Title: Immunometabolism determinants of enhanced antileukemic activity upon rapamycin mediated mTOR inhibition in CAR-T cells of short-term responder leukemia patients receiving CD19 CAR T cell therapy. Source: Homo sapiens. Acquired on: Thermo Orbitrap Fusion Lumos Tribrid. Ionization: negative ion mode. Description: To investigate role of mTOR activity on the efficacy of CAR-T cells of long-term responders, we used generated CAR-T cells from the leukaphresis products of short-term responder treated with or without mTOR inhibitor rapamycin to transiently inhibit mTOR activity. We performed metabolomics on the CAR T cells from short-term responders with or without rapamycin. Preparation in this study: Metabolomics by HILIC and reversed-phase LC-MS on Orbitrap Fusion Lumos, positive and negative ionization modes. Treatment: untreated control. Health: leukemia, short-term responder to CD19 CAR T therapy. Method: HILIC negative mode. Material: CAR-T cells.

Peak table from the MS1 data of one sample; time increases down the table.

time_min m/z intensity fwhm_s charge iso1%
12.34 206.073 2.1e5 3 2 14
12.34 141.024 5.7e4 4 - -
12.34 231.979 5.0e4 19 - -
12.35 325.184 1.1e5 34 - -
12.35 260.976 1.1e5 11 - -
12.35 338.899 5.7e4 7 - -
12.35 442.988 5.5e4 6 - -
12.35 339.200 5.0e4 34 - -
12.35 173.046 4.7e4 39 - -
12.36 94.981 4.6e5 5 - -
12.36 114.028 3.7e5 2 - -
12.36 168.028 2.7e5 2 - -
12.36 171.066 2.5e5 3 - -
12.36 228.049 1.5e5 2 - -
12.36 315.081 1.2e5 2 - -
12.36 311.169 1.2e5 33 - -
12.36 252.924 1.1e5 3 - -
12.36 298.932 9.7e4 2 - -
12.36 253.050 6.7e4 4 - -
12.36 132.030 5.5e4 6 - -
12.36 127.077 5.0e4 5 - -
12.36 238.911 4.5e4 2 - -
12.36 440.133 4.5e4 5 - -
12.36 145.014 4.2e4 6 - -
12.36 203.056 4.1e4 6 - -
12.37 336.888 5.6e5 3 - -
12.37 266.005 5.5e5 2 - -
12.37 421.006 3.3e5 3 - -
12.37 434.865 2.8e5 3 - -
12.37 456.846 1.2e5 3 - -
12.37 444.033 1.2e5 4 - -
12.37 318.877 1.1e5 2 - -
12.37 129.019 1.1e5 3 - -
12.37 234.914 1.1e5 2 - -
12.37 363.982 1.1e5 2 - -
12.37 265.929 7.1e4 4 - -
12.37 175.947 5.2e4 5 - -
12.37 356.862 4.9e4 4 - -
12.38 532.842 1.3e5 3 - -
12.38 79.957 1.0e5 5 - -
12.38 314.880 1.0e5 4 - -
12.39 133.014 5.3e5 5 - -
12.39 114.028 5.3e5 3 1 6
12.39 155.002 5.1e5 6 - -
12.39 94.981 4.1e5 3 - -
12.39 113.021 4.1e5 5 - -
12.39 347.040 3.2e5 5 1 13
12.39 177.034 9.6e4 4 - -
12.39 89.021 9.2e4 4 - -
12.39 428.847 8.0e4 2 - -
12.39 328.059 7.6e4 3 - -
12.39 445.017 6.3e4 4 - -
12.39 88.048 4.4e4 4 - -
12.39 251.020 4.3e4 4 - -
12.40 278.950 5.8e5 21 - -
12.40 210.963 4.2e5 3 - -
12.40 88.988 4.2e5 4 - -
12.40 404.054 2.4e5 4 1 12
12.40 159.965 1.6e5 4 - -
12.40 173.009 1.6e5 5 - -
12.40 198.983 1.5e5 5 - -
12.40 103.004 1.3e5 14 - -
12.40 112.015 1.2e5 4 - -
12.40 245.026 9.5e4 4 - -
12.40 85.030 8.3e4 6 - -
12.40 292.025 6.6e4 2 - -
12.40 376.927 6.1e4 3 - -
12.40 211.997 5.4e4 2 - -
12.40 534.806 5.3e4 4 - -
12.40 256.910 5.3e4 4 - -
12.40 168.981 5.0e4 4 - -
12.40 176.028 4.8e4 4 - -
12.40 326.989 4.6e4 5 - -
12.40 426.036 4.2e4 3 - -
12.40 132.038 4.2e4 5 - -
12.40 394.847 4.1e4 4 - -
12.41 158.925 5.4e5 5 - -
12.41 186.965 1.5e5 4 - -
12.41 197.895 1.2e5 20 - -
12.41 272.089 1.1e5 4 - -
12.41 138.980 6.1e4 6 - -
12.42 488.878 2.9e5 14 - -
12.42 229.012 1.4e5 8 - -
12.42 586.855 9.2e4 11 - -
12.45 176.945 1.1e5 15 - -
12.45 292.939 5.7e4 11 - -
12.46 78.956 1.9e5 2 - -
12.46 194.930 4.1e4 8 - -
12.47 96.966 4.7e5 4 - -
12.47 176.927 1.1e5 14 - -
12.47 176.929 9.0e4 6 - -
12.47 241.012 6.0e4 4 - -
12.48 158.925 4.5e5 14 - -
12.50 96.973 5.0e5 13 - -
12.50 96.966 4.2e5 7 - -
12.50 85.004 3.8e5 6 - -
12.51 75.009 2.1e5 4 - -
12.51 316.869 1.5e5 15 - -
12.51 194.927 4.3e4 5 - -
12.52 298.858 6.2e4 15 - -
